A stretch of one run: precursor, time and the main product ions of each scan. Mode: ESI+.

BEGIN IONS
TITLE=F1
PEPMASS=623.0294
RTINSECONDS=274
125.9910 68
168.0021 26
206.9692 20
227.9267 30
245.9384 32
248.9802 33
267.9420 53
269.9365 96
287.9476 52
289.9433 145
290.9279 72
311.9470 71
331.9534 191
333.9495 73
349.9648 49
351.9596 159
353.9556 86
373.9636 68
393.9707 423
395.9684 81
413.9775 285
415.9725 252
455.9883 326
475.9947 364
477.9903 534
540.0074 999
558.0168 337
END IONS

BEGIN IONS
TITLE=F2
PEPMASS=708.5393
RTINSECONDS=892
84.0435 48
162.0752 999
184.0728 355
708.5405 404
END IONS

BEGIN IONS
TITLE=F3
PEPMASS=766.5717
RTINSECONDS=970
86.0953 52
184.0725 999
766.5732 177
END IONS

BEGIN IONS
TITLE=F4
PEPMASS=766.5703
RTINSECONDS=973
86.0949 51
184.0727 999
766.5743 156
END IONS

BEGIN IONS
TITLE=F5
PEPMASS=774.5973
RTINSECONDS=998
184.0730 999
END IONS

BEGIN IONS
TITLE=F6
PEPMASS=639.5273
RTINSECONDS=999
70.0640 212
115.0858 999
159.0769 55
324.2538 69
639.5305 554
END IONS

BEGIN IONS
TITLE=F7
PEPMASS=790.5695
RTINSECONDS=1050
86.0952 53
184.0729 999
790.5699 139
END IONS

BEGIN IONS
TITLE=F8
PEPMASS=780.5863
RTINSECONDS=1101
86.0950 50
184.0730 999
780.5881 185
END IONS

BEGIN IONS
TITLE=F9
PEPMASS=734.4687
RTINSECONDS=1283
120.9657 179
184.0730 999
413.2073 51
734.4711 316
END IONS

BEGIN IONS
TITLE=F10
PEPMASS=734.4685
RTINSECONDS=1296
86.0960 36
164.0080 212
184.0736 999
413.2073 62
734.4730 357
END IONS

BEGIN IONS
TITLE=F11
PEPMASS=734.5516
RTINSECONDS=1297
86.0955 53
164.0084 184
184.0734 999
185.9892 47
END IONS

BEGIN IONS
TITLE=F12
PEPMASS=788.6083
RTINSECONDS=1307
86.0958 55
184.0729 999
786.6008 102
788.6150 110
END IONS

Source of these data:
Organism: Mus musculus
Instrument: impact II
Preparation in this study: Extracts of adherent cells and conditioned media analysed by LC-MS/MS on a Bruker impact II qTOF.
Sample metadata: strain: LA-4; material: cells; time: 0 h post exposure
Study: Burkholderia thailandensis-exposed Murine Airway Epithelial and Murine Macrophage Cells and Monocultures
